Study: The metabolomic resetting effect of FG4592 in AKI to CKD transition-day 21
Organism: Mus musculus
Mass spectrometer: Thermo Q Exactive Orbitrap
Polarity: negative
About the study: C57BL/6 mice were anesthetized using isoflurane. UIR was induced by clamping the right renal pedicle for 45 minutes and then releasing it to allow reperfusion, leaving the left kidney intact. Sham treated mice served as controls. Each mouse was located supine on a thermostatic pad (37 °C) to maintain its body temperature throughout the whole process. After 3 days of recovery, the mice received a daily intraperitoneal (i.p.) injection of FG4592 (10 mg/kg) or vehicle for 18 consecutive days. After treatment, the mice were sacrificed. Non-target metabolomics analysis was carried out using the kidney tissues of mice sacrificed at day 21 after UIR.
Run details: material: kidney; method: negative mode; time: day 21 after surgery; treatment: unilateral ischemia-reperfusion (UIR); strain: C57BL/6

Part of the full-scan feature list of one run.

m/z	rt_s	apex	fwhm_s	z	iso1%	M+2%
246.062	117	4.3e4	5	-	-	-
285.097	117	3.9e4	6	-	-	-
202.132	117	3.6e4	6	-	-	-
167.034	117	3.3e4	15	-	-	-
242.997	119	6.4e5	6	1	10	-
83.049	119	1.3e5	5	-	-	-
171.029	119	1.3e5	10	-	-	-
99.044	119	6.6e4	14	-	-	-
96.008	119	4.3e4	28	-	-	-
232.083	119	4.1e4	9	-	-	-
242.115	119	3.9e4	6	-	-	-
217.119	120	3.9e5	4	-	-	-
260.024	120	3.7e5	4	-	-	-
273.110	120	2.2e5	6	-	-	-
258.992	120	1.6e5	4	-	-	-
306.113	120	1.6e5	3	-	-	-
261.146	120	1.3e5	4	-	-	-
163.024	120	9.1e4	10	-	-	-
151.983	120	5.0e4	3	-	-	-
283.069	121	8.8e5	3	-	-	-
397.183	121	1.8e5	8	-	-	-
236.971	121	1.4e5	3	-	-	-
235.082	121	8.5e4	3	-	-	-
112.050	122	6.5e5	5	-	-	-
181.994	122	4.0e5	3	-	-	-
130.982	122	1.9e5	11	1	14	-
294.066	122	1.0e5	6	-	-	-
170.081	122	8.6e4	8	-	-	-
132.899	122	7.3e4	61	-	-	-
196.994	122	6.0e4	3	-	-	-
188.002	122	5.4e4	3	-	-	-
242.067	122	5.3e4	5	-	-	-
84.950	122	3.7e4	9	-	-	-
206.049	122	6.0e5	8	-	-	-
180.033	122	3.4e5	7	-	-	-
210.007	122	3.0e5	4	-	-	-
277.087	122	2.3e5	4	-	-	-
125.023	122	2.1e5	8	-	-	-
189.076	122	1.3e5	9	-	-	-
215.092	122	5.9e4	9	-	-	-
217.108	124	7.9e5	4	-	-	-
187.097	124	7.8e5	4	-	-	-
174.076	124	7.6e5	5	-	-	-
248.114	124	7.5e5	4	-	-	-
190.017	124	7.5e5	5	-	-	-
171.065	124	7.0e5	4	-	-	-
122.023	124	6.2e5	14	-	-	-
220.028	124	5.8e5	6	-	-	-
245.114	124	5.3e5	5	-	-	-
162.022	124	3.9e5	5	-	-	-
194.012	124	3.6e5	14	-	-	-
216.087	124	3.2e5	4	-	-	-
230.103	124	3.0e5	5	-	-	-
224.056	124	2.6e5	4	-	-	-
204.033	124	2.1e5	4	-	-	-
145.069	124	2.0e5	6	-	-	-
292.087	124	1.7e5	6	-	-	-
346.056	124	1.7e5	5	-	-	-
193.050	124	1.5e5	6	-	-	-
224.067	124	1.1e5	8	-	-	-
214.072	124	9.9e4	5	-	-	-
202.017	124	7.8e4	6	-	-	-
213.088	124	7.1e4	5	-	-	-
299.137	124	7.1e4	5	-	-	-
154.013	124	6.2e4	5	-	-	-
179.045	124	6.2e4	7	-	-	-
241.108	124	5.8e4	8	-	-	-
168.066	124	4.9e4	11	-	-	-
212.056	124	4.8e4	11	-	-	-
238.021	125	8.9e5	4	-	-	-
250.951	125	8.5e5	6	-	-	-
153.029	125	7.0e5	6	-	-	-
302.136	125	5.2e5	4	-	-	-
146.081	125	4.6e5	4	-	-	-
269.126	125	4.6e5	4	-	-	-
134.046	125	4.2e5	84	1	13	-
330.047	125	4.1e5	4	-	-	-
274.094	125	3.9e5	4	-	-	-
280.087	125	3.9e5	4	-	-	-
191.019	125	3.7e5	6	-	-	-
276.091	125	3.5e5	5	-	-	-
174.022	125	3.0e5	6	-	-	-
276.019	125	3.0e5	4	-	-	-
186.022	125	3.0e5	4	-	-	-
200.056	125	2.8e5	6	-	-	-
163.039	125	2.7e5	6	-	-	-
254.080	125	2.6e5	4	-	-	-
184.061	125	2.4e5	6	-	-	-
159.029	125	2.3e5	6	-	-	-
318.029	125	2.3e5	4	-	-	-
143.070	125	2.2e5	6	-	-	-
181.050	125	2.2e5	6	-	-	-
312.109	125	2.1e5	5	-	-	-
164.038	125	2.0e5	7	-	-	-
192.033	125	1.8e5	11	-	-	-
201.124	125	1.8e5	6	-	-	-
166.043	125	1.8e5	26	-	-	-
100.039	125	1.7e5	6	-	-	-
140.034	125	1.7e5	11	-	-	-
161.081	125	1.6e5	7	-	-	-
165.055	125	1.6e5	9	-	-	-
186.076	125	1.6e5	8	-	-	-
152.034	125	1.3e5	8	-	-	-
168.029	125	1.0e5	7	-	-	-
200.092	125	9.4e4	6	-	-	-
227.103	125	9.2e4	9	-	-	-
281.099	125	7.8e4	6	-	-	-
216.031	125	7.6e4	7	-	-	-
181.062	125	7.3e4	8	-	-	-
126.055	125	6.6e4	29	-	-	-
165.074	125	5.6e4	10	-	-	-
206.082	125	5.0e4	11	-	-	-
125.042	125	4.8e4	28	-	-	-
306.058	126	8.2e5	6	-	-	-
340.104	126	5.1e5	9	-	-	-
115.919	126	4.0e5	7	-	-	-
115.039	126	4.0e5	6	-	-	-
137.023	126	2.9e5	17	-	-	-
146.027	126	2.6e5	7	-	-	-
211.108	126	1.9e5	9	-	-	-
206.012	126	1.6e5	7	-	-	-
194.045	126	1.4e5	10	-	-	-
182.045	126	1.3e5	9	-	-	-
203.997	128	4.1e5	10	1	6	-
117.927	128	1.5e5	9	-	-	-
171.007	128	9.5e4	7	-	-	-
178.034	128	9.4e4	9	-	-	-
165.066	128	6.7e4	9	-	-	-
221.006	128	4.5e4	5	-	-	-
124.039	130	3.1e5	22	-	-	-
208.934	130	1.6e5	16	-	-	-
202.108	130	1.5e5	14	1	13	-
172.957	130	1.5e5	26	-	-	-
135.044	130	1.0e5	21	-	-	-
210.931	130	7.0e4	15	-	-	-
281.115	130	6.3e4	8	-	-	-
201.113	130	3.8e4	57	-	-	-
273.146	130	3.6e4	8	-	-	-
292.141	131	5.7e5	11	1	14	-
138.055	131	3.3e5	13	1	9	-
130.050	131	3.1e5	16	1	8	-
167.045	131	9.0e4	8	-	-	-
255.048	131	5.2e4	9	-	-	-
162.041	132	6.8e4	14	-	-	-
392.066	132	4.1e4	6	-	-	-
136.890	133	4.3e5	68	-	-	-
130.982	133	4.0e5	6	-	-	-
160.975	133	3.0e5	9	-	-	-
165.018	133	6.2e4	49	-	-	-
137.891	133	6.0e4	46	-	-	-
117.018	133	2.5e5	3	-	-	-
196.010	133	3.4e4	8	-	-	-
87.007	134	4.4e5	6	-	-	-
117.054	134	1.4e5	6	-	-	-
135.893	134	1.5e5	25	-	-	-
130.050	136	2.9e5	3	-	-	-
137.023	136	2.5e5	7	-	-	-
117.018	136	2.3e5	3	-	-	-
104.034	136	3.5e5	16	-	-	-
129.018	136	1.7e5	3	-	-	-
135.893	137	1.4e5	44	-	-	-
147.029	137	1.3e5	5	-	-	-
130.050	138	2.6e5	2	-	-	-
235.953	138	4.1e4	18	-	-	-
129.018	139	1.9e5	5	1	8	-
160.975	139	3.2e5	5	-	-	-
130.982	139	4.9e5	6	-	-	-
89.020	140	4.1e4	19	-	-	-
130.050	140	2.8e5	3	-	-	-
256.920	140	5.0e4	16	-	-	-
248.023	141	8.9e4	17	-	-	-
160.975	141	3.5e5	2	-	-	-
117.018	141	2.3e5	1	-	-	-
204.981	142	5.4e4	15	-	-	-
88.039	142	1.5e5	13	-	-	-
196.903	142	1.5e5	41	-	-	-
126.030	142	1.3e5	8	-	-	-
147.029	142	1.3e5	3	-	-	-
195.905	143	5.4e5	45	-	-	-
122.023	143	4.9e5	14	-	-	-
161.044	143	4.8e5	8	-	-	-
87.007	143	4.7e5	8	-	-	-
160.975	143	3.6e5	4	-	-	-
124.039	143	3.3e5	9	-	-	-
272.884	143	3.3e5	37	-	-	-
145.049	143	3.3e5	8	-	-	-
130.050	143	3.1e5	2	-	-	-
137.023	143	2.7e5	4	-	-	-
117.018	143	2.6e5	2	-	-	-
192.911	143	1.8e5	44	-	-	-
129.037	143	1.5e5	16	-	-	-
114.933	143	6.6e4	140	-	-	-
94.979	143	3.5e4	7	-	-	-
117.927	143	1.6e5	18	1	9	-
327.218	143	3.9e4	27	-	-	-
117.054	143	1.1e5	8	-	-	-
88.986	143	7.3e4	18	-	-	-
130.982	144	5.3e5	6	-	-	-
273.884	144	7.7e4	35	-	-	-
117.018	144	2.3e5	3	1	6	-
137.023	145	2.5e5	5	-	-	-
283.069	145	3.5e4	6	-	-	-
126.030	145	1.2e5	3	-	-	-
87.007	147	4.2e5	5	-	-	-
124.039	147	2.8e5	2	-	-	-
116.070	147	8.1e5	2	-	-	-
104.034	148	3.0e5	3	1	5	-
145.097	148	2.0e5	3	-	-	-
181.036	148	3.6e4	6	-	-	-
130.982	149	5.6e5	4	-	-	-
160.975	149	4.1e5	3	-	-	-
82.953	149	1.4e5	26	-	-	-
262.130	149	3.6e4	11	-	-	-
112.984	149	5.1e5	8	-	-	-
144.065	149	2.1e5	5	-	-	-
116.034	149	2.3e5	2	-	-	-
306.120	149	5.6e4	6	-	-	-
117.018	149	2.3e5	3	-	-	-
91.002	149	1.2e5	10	-	-	-
126.030	149	1.2e5	2	-	-	-
196.909	149	5.0e4	39	-	-	-
161.044	150	4.3e5	122	-	-	-
116.070	150	8.5e5	4	-	-	-
148.043	150	4.2e5	9	-	-	-
160.975	150	4.2e5	3	-	-	-
130.050	150	2.8e5	5	-	-	-
88.039	150	1.4e5	24	-	-	-
87.007	150	4.2e5	2	-	-	-
104.034	151	3.1e5	6	-	-	-
131.034	151	2.5e5	33	-	-	-
151.025	151	5.8e5	5	-	-	-
118.050	151	4.3e5	26	-	-	-
124.039	151	3.0e5	3	-	-	-
145.049	151	2.9e5	26	-	-	-
137.023	151	2.6e5	5	-	-	-
145.097	151	2.1e5	8	-	-	-
114.055	151	1.3e5	2	-	-	-
249.007	152	5.0e4	5	-	-	-
130.982	153	6.0e5	3	-	-	-
114.055	154	1.1e5	3	-	-	-
124.039	154	2.9e5	11	-	-	-
117.018	154	2.2e5	5	-	-	-
144.065	155	2.1e5	3	-	-	-
244.964	155	3.6e4	30	-	-	-
87.007	156	4.1e5	9	-	-	-
137.023	156	2.2e5	4	-	-	-
114.055	156	1.3e5	8	-	-	-
147.029	156	1.2e5	21	-	-	-
226.966	156	5.6e4	42	-	-	-
116.070	156	7.6e5	12	-	-	-
123.027	157	3.9e4	44	-	-	-
130.982	158	6.7e5	8	-	-	-
112.984	158	4.8e5	6	-	-	-
148.043	158	3.0e5	65	-	-	-
117.018	158	2.3e5	5	-	-	-
286.003	158	5.0e4	8	-	-	-
148.949	158	4.0e4	99	-	-	-
151.025	159	6.8e5	5	-	-	-
160.975	159	4.3e5	8	-	-	-
130.050	159	2.6e5	7	-	-	-
129.018	159	1.9e5	7	-	-	-
117.927	159	1.5e5	21	-	-	-
160.982	159	6.8e4	102	-	-	-
216.853	159	3.3e4	19	-	-	-
145.097	160	1.8e5	4	-	-	-
154.997	160	3.7e4	5	-	-	-
117.018	161	2.0e5	2	-	-	-
142.050	161	2.9e5	9	-	-	-
160.975	162	4.5e5	3	-	-	-
274.957	162	3.3e4	28	-	-	-
273.960	162	3.4e4	12	-	-	-
205.035	163	5.0e4	12	-	-	-
87.007	163	4.4e5	4	-	-	-
104.034	163	3.5e5	4	1	4	-
130.050	163	2.7e5	5	-	-	-
137.023	163	2.6e5	3	-	-	-
116.034	163	2.3e5	15	-	-	-
145.097	163	1.8e5	2	-	-	-
82.953	163	1.7e5	40	-	-	-
126.030	163	1.3e5	7	-	-	-
114.055	163	1.2e5	26	-	-	-
249.007	163	6.3e4	6	-	-	-
169.991	163	4.3e4	16	-	-	-
272.959	164	1.2e5	31	-	-	-
154.061	164	4.5e4	19	-	-	-
124.039	165	2.8e5	2	-	-	-
119.034	165	1.1e5	47	-	-	-
91.002	165	1.4e5	19	-	-	-
116.070	167	7.1e5	2	-	-	-
137.023	167	2.6e5	6	-	-	-
126.030	167	1.4e5	5	-	-	-
288.937	167	4.4e4	39	-	-	-
144.065	168	2.3e5	12	-	-	-
188.092	168	4.9e4	5	-	-	-
222.077	168	3.7e4	18	-	-	-
130.982	168	6.3e5	2	1	4	-
159.978	168	3.7e5	14	-	-	-
230.012	169	4.9e4	6	-	-	-
160.975	169	4.4e5	11	-	-	-
124.039	169	3.1e5	8	-	-	-
273.008	169	2.4e5	5	1	12	-
115.919	169	1.8e5	4	-	-	-
96.968	169	1.8e5	10	-	-	-
112.984	169	4.9e5	18	-	-	-
122.023	169	4.7e5	26	-	-	-
244.068	169	1.9e5	5	1	12	-
180.015	169	6.1e4	10	-	-	-
186.022	169	3.5e4	5	-	-	-
104.034	170	2.7e5	4	-	-	-
116.034	170	2.3e5	10	-	-	-
242.078	170	5.7e4	3	-	-	-
126.000	170	4.9e4	17	-	-	-
116.070	171	7.0e5	3	-	-	-
210.931	171	4.6e4	11	-	-	-
211.061	171	3.5e4	10	-	-	-
88.039	171	1.4e5	19	-	-	-
246.016	171	6.2e4	7	-	-	-
87.007	172	4.1e5	4	-	-	-
117.018	172	2.3e5	10	-	-	-
144.065	172	3.4e5	5	-	-	-
245.013	173	5.8e5	8	-	-	-
104.034	173	2.7e5	3	-	-	-
310.097	173	2.7e5	4	1	11	-
117.927	173	1.3e5	16	-	-	-
236.002	173	1.1e5	4	-	-	-
114.987	173	4.5e4	17	-	-	-
279.992	173	6.9e4	4	-	-	-
249.981	173	6.6e4	4	-	-	-
220.065	173	6.0e4	4	-	-	-
397.047	173	6.0e4	4	-	-	-
174.022	173	3.9e4	8	-	-	-
333.121	173	3.7e4	4	-	-	-
292.141	173	5.2e5	15	1	14	2
294.048	173	2.4e5	5	1	19	13
202.108	173	1.6e5	16	1	13	-
274.094	173	1.2e5	19	1	19	-
102.018	173	8.3e4	25	-	-	-
429.116	173	4.0e4	3	-	-	-
163.039	174	9.9e4	7	-	-	-
248.054	174	7.5e4	4	-	-	-
119.049	174	4.1e4	4	-	-	-
223.076	174	4.1e4	4	-	-	-
273.892	175	4.4e4	25	-	-	-
214.021	175	1.5e5	9	-	-	-
175.024	175	4.7e4	19	-	-	-
240.871	175	3.7e4	41	-	-	-
104.034	176	2.5e5	2	-	-	-
151.015	176	4.6e4	2	-	-	-
250.951	176	8.8e5	6	-	-	-
130.982	176	6.5e5	13	1	15	16
144.065	176	5.0e5	6	-	-	-
160.975	176	4.4e5	3	-	-	-
151.018	176	1.4e5	5	-	-	-
251.951	176	8.1e4	5	1	12	-
236.984	176	7.3e4	7	-	-	-
248.957	176	4.2e4	5	-	-	-
186.076	176	4.0e4	8	-	-	-
153.032	176	3.6e4	5	-	-	-
101.023	177	9.0e5	2	-	-	-
234.987	177	1.9e5	7	-	-	-
96.968	177	1.6e5	25	-	-	-
303.060	177	2.4e5	5	1	17	-
130.050	177	2.4e5	6	-	-	-
187.108	177	4.2e4	3	-	-	-
219.013	177	3.8e4	6	-	-	-
286.080	177	3.7e4	8	-	-	-
152.022	178	4.5e5	5	-	-	-
265.007	178	2.6e5	5	1	15	17
126.030	178	1.4e5	32	-	-	-
166.050	178	1.2e5	33	-	-	-
325.042	178	1.0e5	4	-	-	-
280.985	178	5.2e4	4	-	-	-
275.024	178	4.8e4	11	-	-	-
342.088	178	4.2e4	15	-	-	-
318.029	179	8.9e4	7	1	14	-
108.018	179	4.4e4	3	-	-	-
116.070	179	7.4e5	14	-	-	-
122.023	179	4.6e5	3	-	-	-
118.050	179	3.8e5	74	-	-	-
104.034	179	3.0e5	5	-	-	-
145.097	179	2.0e5	28	-	-	-
370.137	179	8.6e4	5	-	-	-
254.080	179	6.2e4	6	-	-	-
350.096	179	5.4e4	3	-	-	-
146.081	179	4.4e4	7	-	-	-
322.077	179	4.4e4	4	-	-	-
87.007	179	4.8e5	12	-	-	-
160.975	179	4.6e5	3	-	-	-
124.039	179	3.1e5	60	-	-	-
142.050	179	3.1e5	20	-	-	-
145.049	179	2.8e5	52	-	-	-
117.018	179	2.3e5	5	-	-	-
129.054	179	2.3e5	41	-	-	-
116.034	179	2.2e5	10	-	-	-
147.029	179	1.5e5	19	-	-	-
91.002	179	1.4e5	16	-	-	-
135.024	179	1.0e5	3	-	-	-
135.024	179	7.6e4	3	-	-	-
136.039	179	7.2e4	5	-	-	-
281.099	179	5.6e4	4	-	-	-
